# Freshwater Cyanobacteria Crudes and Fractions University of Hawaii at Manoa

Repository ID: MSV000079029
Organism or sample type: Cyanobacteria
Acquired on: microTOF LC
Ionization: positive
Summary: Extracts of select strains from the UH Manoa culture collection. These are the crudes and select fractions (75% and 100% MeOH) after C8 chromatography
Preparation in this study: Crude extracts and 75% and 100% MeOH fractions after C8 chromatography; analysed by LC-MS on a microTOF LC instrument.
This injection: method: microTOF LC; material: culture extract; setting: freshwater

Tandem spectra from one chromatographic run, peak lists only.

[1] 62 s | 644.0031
{644.0027, 1000}
{316.8674, 183}
{583.3362, 169}
{526.7809, 160}
{448.0754, 146}
{409.1924, 142}
{344.0114, 132}
{415.8211, 132}
{448.9934, 132}
{469.2620, 128}

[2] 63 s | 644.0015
{643.9944, 1000}
{499.7197, 145}
{526.7955, 135}
{394.1180, 132}
{274.8877, 128}
{521.7017, 128}
{550.4351, 118}
{236.1251, 112}
{389.8397, 112}
{539.7789, 101}

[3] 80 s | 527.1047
{527.1021, 1000}
{319.0984, 286}
{264.9758, 193}
{446.8348, 149}
{511.8478, 146}
{393.3717, 140}
{404.8071, 134}
{464.4550, 130}
{398.2543, 124}
{302.0995, 121}

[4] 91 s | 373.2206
{354.8846, 1000}
{318.8568, 678}
{346.8666, 343}
{321.8684, 274}
{236.0565, 253}
{267.9358, 247}
{290.9869, 247}
{257.8692, 233}
{272.8833, 226}
{289.9373, 226}

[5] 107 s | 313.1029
{276.9025, 1000}
{294.9136, 588}
{232.0779, 388}
{258.8956, 365}
{231.0493, 271}
{269.9168, 253}
{264.8818, 235}
{266.9662, 229}
{223.0772, 224}
{245.0842, 224}

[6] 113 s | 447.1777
{447.1747, 1000}
{414.8516, 293}
{396.8435, 274}
{251.1130, 268}
{262.9094, 261}
{316.3456, 255}
{257.0919, 248}
{354.2904, 248}
{226.8921, 236}
{341.2267, 236}

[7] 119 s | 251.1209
{234.9471, 1000}
{235.9886, 271}
{198.9292, 248}
{238.9151, 205}
{216.9281, 200}
{203.9412, 195}
{237.9898, 171}
{205.9305, 152}
{208.9418, 152}
{176.9012, 129}

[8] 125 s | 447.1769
{447.1756, 1000}
{269.0847, 187}
{257.0919, 159}
{262.9197, 159}
{286.0645, 151}
{255.1434, 143}
{324.3433, 143}
{368.8802, 131}
{408.9602, 131}
{332.8536, 127}

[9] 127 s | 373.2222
{354.8772, 1000}
{318.8596, 468}
{356.8689, 452}
{342.3581, 428}
{181.9902, 389}
{228.0554, 365}
{278.8865, 357}
{291.8507, 357}
{262.9197, 333}
{332.4060, 333}

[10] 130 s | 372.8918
{354.8809, 1000}
{355.8879, 725}
{319.8681, 403}
{331.2100, 342}
{311.0056, 289}
{298.9125, 275}
{272.9341, 242}
{328.9863, 242}
{332.8620, 242}
{261.1140, 235}

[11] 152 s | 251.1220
{235.9838, 1000}
{216.9378, 269}
{200.9392, 214}
{185.9239, 176}
{170.0922, 170}
{205.9488, 154}
{234.9606, 143}
{237.9849, 132}
{173.0059, 126}
{200.0636, 121}

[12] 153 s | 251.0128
{251.0150, 1000}
{234.9468, 721}
{235.9918, 419}
{216.9467, 412}
{125.0212, 294}
{198.9239, 287}
{203.0137, 235}
{208.9694, 206}
{200.0276, 198}
{182.0848, 191}
